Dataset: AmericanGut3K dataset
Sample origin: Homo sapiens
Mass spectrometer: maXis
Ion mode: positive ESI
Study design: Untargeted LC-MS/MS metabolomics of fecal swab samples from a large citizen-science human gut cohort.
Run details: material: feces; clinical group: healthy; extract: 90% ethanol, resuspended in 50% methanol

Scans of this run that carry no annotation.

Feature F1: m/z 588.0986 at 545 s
dominant [50-100%]:
117.091 175.135
intermediate [15-50%]:
115.072 135.105 204.153 233.171 291.218 585.405 586.057
minor [0-15%]:
87.045 100.082 137.106 166.128 311.289 349.261 391.161 585.951 586.122

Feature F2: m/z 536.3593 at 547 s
dominant [50-100%]:
282.280
intermediate [15-50%]:
283.281
minor [0-15%]:
145.088 166.131 198.905 203.122 227.203 254.246 255.236 268.296 281.303 284.291 297.233 327.196 477.323 533.337 533.382 534.378

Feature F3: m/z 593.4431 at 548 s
dominant [50-100%]:
117.091 175.133
intermediate [15-50%]:
81.030 99.080 108.085 186.125 195.806 215.148 233.172 310.309 311.293 323.266 327.335 398.266
minor [0-15%]:
176.134 273.185 313.194 590.386

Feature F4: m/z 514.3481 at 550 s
dominant [50-100%]:
98.984 283.268 512.506
intermediate [15-50%]:
84.037 100.120 109.101 123.114 137.095 142.171 244.152 267.179 290.822 309.254 317.169 328.206 458.394 493.551 512.432

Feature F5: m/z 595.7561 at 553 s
dominant [50-100%]:
117.091 175.132
intermediate [15-50%]:
99.080 146.112 186.124 215.151 233.179 244.164 255.232 264.272 291.226 310.310 311.294 327.344 349.250 389.251
minor [0-15%]:
115.074 203.124

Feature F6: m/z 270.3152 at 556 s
dominant [50-100%]:
270.318
minor [0-15%]:
84.081 85.101 213.127

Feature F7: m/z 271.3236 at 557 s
dominant [50-100%]:
252.120

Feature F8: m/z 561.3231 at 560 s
dominant [50-100%]:
282.278 561.321
intermediate [15-50%]:
124.088 299.307 310.309 559.387 559.464
minor [0-15%]:
87.048 89.058 115.071 202.166 278.184 309.324 327.343 441.349 477.406 513.408 516.309

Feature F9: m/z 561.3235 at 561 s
dominant [50-100%]:
282.277 310.308 559.386 561.328
intermediate [15-50%]:
559.466
minor [0-15%]:
171.131 176.137 281.295 295.361 299.306 319.272 327.335 338.284 370.318 371.785 377.273 485.515 515.324

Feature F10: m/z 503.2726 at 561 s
dominant [50-100%]:
503.278
intermediate [15-50%]:
311.292 457.277 501.341
minor [0-15%]:
98.980 115.077 123.114 217.100 244.226 312.296 361.281 391.816 458.286 484.422 485.430 501.209 501.312 501.390

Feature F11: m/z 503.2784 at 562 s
dominant [50-100%]:
503.284
intermediate [15-50%]:
457.284 501.337
minor [0-15%]:
111.119 117.054 119.081 174.142 234.090 294.079 295.203 310.071 311.292 322.766 361.264 362.825 399.237 428.967 500.372

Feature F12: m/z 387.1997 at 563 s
dominant [50-100%]:
387.197
intermediate [15-50%]:
385.251
minor [0-15%]:
109.057 148.118 305.068 341.194 385.191 385.298

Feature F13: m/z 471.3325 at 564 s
dominant [50-100%]:
471.333
minor [0-15%]:
109.095 117.093 184.080 204.131 212.238 234.177 404.164 424.313 429.301 468.348 468.415 469.235 469.323 469.365 469.551

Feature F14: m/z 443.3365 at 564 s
dominant [50-100%]:
443.332
intermediate [15-50%]:
399.233
minor [0-15%]:
87.048 91.055 155.009 179.070 189.044 233.220 234.142 259.075 327.201 359.027 368.379 400.129 422.377 425.347

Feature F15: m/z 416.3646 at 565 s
dominant [50-100%]:
151.075 416.365
intermediate [15-50%]:
119.085
minor [0-15%]:
121.107 133.103 135.081 150.069 150.962 152.079 177.094 191.108 201.170 203.110 205.117 210.074 259.059 371.239 373.146

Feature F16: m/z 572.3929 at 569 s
dominant [50-100%]:
89.061 175.135 205.202 281.257 283.264 374.722 442.277 569.266 569.316 570.413
intermediate [15-50%]:
133.084 140.089 221.135 239.233 245.046 415.056 554.379 570.466

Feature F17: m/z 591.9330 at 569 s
dominant [50-100%]:
227.202 283.261 310.310
intermediate [15-50%]:
87.045 109.099 115.078 186.124 255.233 273.211 309.330 311.304 330.098 531.410 545.377 588.891 589.374 589.416 591.927

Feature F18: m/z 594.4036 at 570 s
dominant [50-100%]:
594.408
intermediate [15-50%]:
310.309 327.335
minor [0-15%]:
87.044 115.073 115.085 161.140 206.143 227.203 247.155 255.229 283.265 311.316 323.277 552.392 591.923 592.453 592.871

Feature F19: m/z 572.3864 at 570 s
dominant [50-100%]:
572.395
intermediate [15-50%]:
570.467
minor [0-15%]:
87.036 89.063 200.124 203.178 207.129 229.139 266.284 283.276 290.191 302.309 345.208 371.245 396.256 528.357 569.375 569.917

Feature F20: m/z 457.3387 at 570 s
dominant [50-100%]:
457.342
minor [0-15%]:
89.060 109.102 119.086 187.034 229.161 233.155 241.198 255.990 279.094 289.325 301.258 309.280 311.357 411.269 413.260 429.238 455.338

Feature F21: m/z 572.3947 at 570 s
dominant [50-100%]:
572.398
intermediate [15-50%]:
570.428
minor [0-15%]:
81.069 123.119 143.111 190.900 213.071 215.145 255.233 256.236 283.273 545.130 553.386 554.432 554.495 569.414 570.329 570.386

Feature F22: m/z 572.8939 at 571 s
dominant [50-100%]:
572.892
intermediate [15-50%]:
85.101 177.099 210.972 219.877 242.295 283.262 284.257 285.241 339.261 361.189 400.377 570.398 570.467 570.567
minor [0-15%]:
87.044 169.072 173.099

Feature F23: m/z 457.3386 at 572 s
dominant [50-100%]:
457.342
intermediate [15-50%]:
455.339
minor [0-15%]:
82.035 203.872 287.149 289.151 314.335 350.157 413.254 442.201 454.345 455.235

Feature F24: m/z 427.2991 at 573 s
dominant [50-100%]:
427.303
minor [0-15%]:
81.025 81.070 87.045 101.057 123.044 147.118 193.081 203.131 342.351 374.390 425.274

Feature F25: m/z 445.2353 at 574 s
dominant [50-100%]:
443.332 445.238
intermediate [15-50%]:
399.247
minor [0-15%]:
144.027 147.063 149.021 207.874 209.017 283.175 285.093 299.225 311.172 341.181 347.794 403.374 428.941 443.000

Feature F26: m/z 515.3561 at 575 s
dominant [50-100%]:
84.042 512.516
intermediate [15-50%]:
98.984 101.069 116.995 127.013 190.900 207.206 256.266 267.158 469.318 512.376 513.392 513.520
minor [0-15%]:
283.259 301.159 431.350 445.240

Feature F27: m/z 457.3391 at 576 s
dominant [50-100%]:
457.337
minor [0-15%]:
133.066 144.930 229.039 252.859 270.153 271.244 276.088 289.145 291.075 326.815 414.959 415.218 437.336 455.325

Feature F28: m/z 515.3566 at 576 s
dominant [50-100%]:
98.981 515.352
minor [0-15%]:
83.052 84.043 133.081 167.065 171.138 255.235 275.109 284.295 327.204 355.195 451.250 469.318 479.312 495.348 508.966 513.349

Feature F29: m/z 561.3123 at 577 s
dominant [50-100%]:
559.378
intermediate [15-50%]:
124.086 227.202 282.278 310.312 515.321 558.451 559.510
minor [0-15%]:
95.083 124.041 169.079 179.113 309.329 516.317 537.346 547.480 559.156 559.555

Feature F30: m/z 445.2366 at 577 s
dominant [50-100%]:
445.240
intermediate [15-50%]:
341.197 399.235 443.299 443.335
minor [0-15%]:
133.085 149.022 161.131 184.069 286.912 287.177 307.306 359.027 385.192 403.354 411.942 443.191 443.257

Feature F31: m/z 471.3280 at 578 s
dominant [50-100%]:
471.333
minor [0-15%]:
81.069 132.989 182.151 243.116 268.288 290.241 299.142 306.810 311.165 361.003 363.170 407.955 410.389 425.175 427.259 428.291 468.443

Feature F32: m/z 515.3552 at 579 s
dominant [50-100%]:
515.353
intermediate [15-50%]:
84.049 256.264 435.357
minor [0-15%]:
98.984 178.030 183.171 232.088 239.244 267.182 284.296 331.127 404.242 430.780 436.360 459.416 512.492 513.404

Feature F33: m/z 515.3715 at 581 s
dominant [50-100%]:
84.044 98.984 348.196 512.518 513.329
intermediate [15-50%]:
181.923 182.126 256.264 257.261 269.972 328.197 396.225 435.284 435.347 469.316 512.473 513.281 513.491

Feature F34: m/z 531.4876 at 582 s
dominant [50-100%]:
531.485
intermediate [15-50%]:
528.401
minor [0-15%]:
118.082 190.903 257.110 259.112 282.283 284.299 319.301 387.287 492.983 499.248 526.126 527.014 528.485 529.286 529.400

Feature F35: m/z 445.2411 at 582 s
dominant [50-100%]:
445.241
intermediate [15-50%]:
443.291 443.332
minor [0-15%]:
93.957 104.970 107.967 135.001 145.124 203.124 341.193 399.229 400.236 427.374 443.042 443.196

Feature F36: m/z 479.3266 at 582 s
dominant [50-100%]:
98.985
intermediate [15-50%]:
267.175 435.365
minor [0-15%]:
85.105 99.113 101.062 124.937 142.951 169.198 178.945 268.170 282.803 311.142 329.144 340.298 436.841 461.440 476.298

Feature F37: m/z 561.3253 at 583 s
dominant [50-100%]:
559.380 561.325
intermediate [15-50%]:
559.525
minor [0-15%]:
124.087 151.153 157.124 177.130 214.109 227.200 282.278 283.198 310.313 396.273 457.273 479.322 515.319 558.455 559.247

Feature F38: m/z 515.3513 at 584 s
dominant [50-100%]:
515.358
minor [0-15%]:
84.044 87.042 88.075 98.983 113.134 144.082 198.023 256.268 350.013 355.222 381.727 425.183 461.258 469.309 473.470 512.539 513.517

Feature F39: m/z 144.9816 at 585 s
dominant [50-100%]:
121.965
intermediate [15-50%]:
131.958 144.981
minor [0-15%]:
122.969

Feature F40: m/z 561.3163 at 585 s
dominant [50-100%]:
559.380
intermediate [15-50%]:
124.088 310.312 559.520
minor [0-15%]:
81.064 88.049 117.091 123.119 282.283 299.304 458.416 478.699 479.332 504.073 515.232 515.316 558.416 559.473

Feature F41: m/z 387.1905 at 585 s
dominant [50-100%]:
339.348 385.263
intermediate [15-50%]:
83.087 192.941 223.065 225.044 304.149 329.149 341.188 371.224
minor [0-15%]:
295.166 352.296

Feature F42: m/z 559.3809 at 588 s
dominant [50-100%]:
559.380
intermediate [15-50%]:
311.293 556.398 557.365
minor [0-15%]:
87.042 90.977 109.098 124.085 251.046 269.986 277.213 281.307 299.152 302.281 342.782 515.313 557.265 557.509

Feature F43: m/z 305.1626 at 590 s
dominant [50-100%]:
193.131 280.866

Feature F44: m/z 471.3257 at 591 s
dominant [50-100%]:
471.330
minor [0-15%]:
123.048 133.085 241.148 269.247 347.112 362.790 387.947 388.188 453.281 454.033 468.348 469.008 469.552

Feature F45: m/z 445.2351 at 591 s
dominant [50-100%]:
445.238
intermediate [15-50%]:
443.328
minor [0-15%]:
115.073 133.088 205.182 228.194 235.043 243.117 245.134 245.963 258.996 323.249 387.230 399.236 400.242 442.417 443.298 443.386

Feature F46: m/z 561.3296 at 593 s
dominant [50-100%]:
559.385 561.322
minor [0-15%]:
80.951 158.959 167.071 182.146 195.179 253.254 281.296 282.317 299.303 310.314 312.288 360.262 469.327 515.315 559.275 559.515

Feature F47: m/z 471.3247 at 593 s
dominant [50-100%]:
471.328
minor [0-15%]:
134.996 138.063 170.109 184.890 200.034 212.240 217.054 258.253 259.213 272.910 273.139 461.903 468.262 468.351 468.539 469.357 469.420

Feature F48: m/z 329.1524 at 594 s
dominant [50-100%]:
329.154
minor [0-15%]:
85.062 90.977 158.965 207.121 263.898 285.150 327.154 327.259

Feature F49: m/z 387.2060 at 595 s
dominant [50-100%]:
341.193 385.210 385.262
intermediate [15-50%]:
135.115 243.060 262.254 283.150 319.003 319.997 339.221 385.296 385.355

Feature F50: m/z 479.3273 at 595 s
dominant [50-100%]:
479.325
intermediate [15-50%]:
98.984
minor [0-15%]:
80.973 120.087 193.083 246.103 267.174 270.292 285.180 311.135 312.149 337.279 340.292 413.401 436.359 476.289 476.351 477.298

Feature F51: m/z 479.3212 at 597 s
dominant [50-100%]:
479.326
intermediate [15-50%]:
98.982
minor [0-15%]:
83.057 117.089 125.134 142.941 227.204 267.182 268.942 283.178 307.180 311.140 312.961 337.225 391.197 411.317 445.786 476.286

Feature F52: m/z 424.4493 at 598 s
dominant [50-100%]:
424.454
minor [0-15%]:
90.977 161.057 169.191 173.168 184.887 190.899 221.146 226.950 354.975 377.324 379.301 405.261 405.330 421.999 422.225

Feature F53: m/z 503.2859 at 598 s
dominant [50-100%]:
503.280
minor [0-15%]:
178.990 194.127 198.092 283.266 327.154 359.252 361.266 399.237 455.142 457.280 458.286 477.831 483.375 484.369 500.475 501.322 501.365

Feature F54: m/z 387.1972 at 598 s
dominant [50-100%]:
387.202
intermediate [15-50%]:
385.257 385.287
minor [0-15%]:
165.013 233.179 283.151 300.964 341.196 377.032 385.179

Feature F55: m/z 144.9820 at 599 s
dominant [50-100%]:
121.966
intermediate [15-50%]:
131.961 144.980

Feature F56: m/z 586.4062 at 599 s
dominant [50-100%]:
583.386 586.414
intermediate [15-50%]:
99.082 584.395
minor [0-15%]:
190.974 255.159 256.275 322.221 375.187 424.119 470.796 497.272 580.728 583.285 583.535 583.897 584.547 584.568

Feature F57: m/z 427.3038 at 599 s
dominant [50-100%]:
427.300
minor [0-15%]:
90.975 167.066 190.900 208.985 213.226 253.119 311.300 369.226 383.244 424.455 425.413 425.465

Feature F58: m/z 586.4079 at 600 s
dominant [50-100%]:
189.122 283.271 319.144 399.338 497.325 582.839 582.878 583.359 583.409 584.432 584.565
intermediate [15-50%]:
126.084 184.894 199.126 216.929 281.892 284.260 527.396

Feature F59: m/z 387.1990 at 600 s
dominant [50-100%]:
387.199
intermediate [15-50%]:
341.193 385.255
minor [0-15%]:
80.948 124.037 140.983 227.093 257.158 290.249 321.037 339.352 341.164 385.219 385.295

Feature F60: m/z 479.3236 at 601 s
dominant [50-100%]:
479.326
intermediate [15-50%]:
98.985
minor [0-15%]:
124.934 159.042 268.174 297.000 307.122 310.315 311.145 325.282 345.222 345.278 367.137 421.169 431.351 436.350 437.363 476.333

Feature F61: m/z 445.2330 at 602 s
dominant [50-100%]:
443.300 443.337
intermediate [15-50%]:
343.230 399.235 400.235
minor [0-15%]:
186.054 319.307 341.185 341.209 376.968 395.159 401.251 442.294 442.334

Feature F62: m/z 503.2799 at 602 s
dominant [50-100%]:
503.282
minor [0-15%]:
87.042 90.977 173.101 241.104 283.242 333.221 335.223 398.202 399.230 411.267 437.192 457.282 458.276 470.216 500.358 501.356 501.533

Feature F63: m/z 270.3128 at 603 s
dominant [50-100%]:
270.314
minor [0-15%]:
85.099 97.102 189.109 201.128 204.983 213.148 227.250 238.193 252.231

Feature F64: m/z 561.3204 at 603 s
dominant [50-100%]:
559.381 561.326
intermediate [15-50%]:
515.327 559.521
minor [0-15%]:
90.977 140.046 217.011 238.155 240.930 276.940 282.273 310.311 345.064 346.992 362.922 419.464 457.266 559.299

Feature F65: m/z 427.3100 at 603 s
dominant [50-100%]:
171.002 173.095 408.077 425.291
intermediate [15-50%]:
173.139 210.109 227.181 256.994 258.965 281.908 311.303 316.118 357.145 362.017 371.247 379.246 383.238 403.987

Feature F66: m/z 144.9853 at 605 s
dominant [50-100%]:
121.965
intermediate [15-50%]:
131.962 144.982
minor [0-15%]:
119.973 122.964 123.966 132.957

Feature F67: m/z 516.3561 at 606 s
dominant [50-100%]:
516.359
intermediate [15-50%]:
84.045 240.968 242.924 458.375 479.321 514.361 514.420
minor [0-15%]:
449.201

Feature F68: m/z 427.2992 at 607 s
dominant [50-100%]:
427.305
minor [0-15%]:
90.975 102.127 172.145 219.145 349.154 359.188 425.379

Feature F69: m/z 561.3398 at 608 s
dominant [50-100%]:
559.381
intermediate [15-50%]:
559.518
minor [0-15%]:
82.944 284.162 284.268 284.309 312.300 330.852 335.231 439.223 469.312 502.534 513.387 515.319 515.583 516.313 558.245 558.532

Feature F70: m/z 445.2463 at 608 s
dominant [50-100%]:
445.241
intermediate [15-50%]:
443.263 443.303 443.331
minor [0-15%]:
107.966 119.110 135.061 177.115 216.924 235.126 321.265 351.122 397.246 399.248 400.253 401.231 402.196 443.012

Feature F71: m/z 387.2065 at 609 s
dominant [50-100%]:
385.253
intermediate [15-50%]:
148.986 249.074 283.155 327.144 341.192
minor [0-15%]:
199.014 321.109 333.166 343.193 346.998 385.013

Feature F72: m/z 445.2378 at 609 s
dominant [50-100%]:
445.242
intermediate [15-50%]:
399.235 443.297 443.329
minor [0-15%]:
183.053 342.198 354.249 382.960 385.248 443.395

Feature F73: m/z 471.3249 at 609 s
dominant [50-100%]:
471.332
minor [0-15%]:
109.097 125.087 147.018 161.132 233.239 332.891 368.354 401.002 409.214 429.000 468.298 468.431

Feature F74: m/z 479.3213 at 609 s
dominant [50-100%]:
479.324
intermediate [15-50%]:
98.985
minor [0-15%]:
81.068 101.074 166.088 239.060 268.162 285.057 311.078 337.274 343.018 410.389 421.179 423.013 477.305
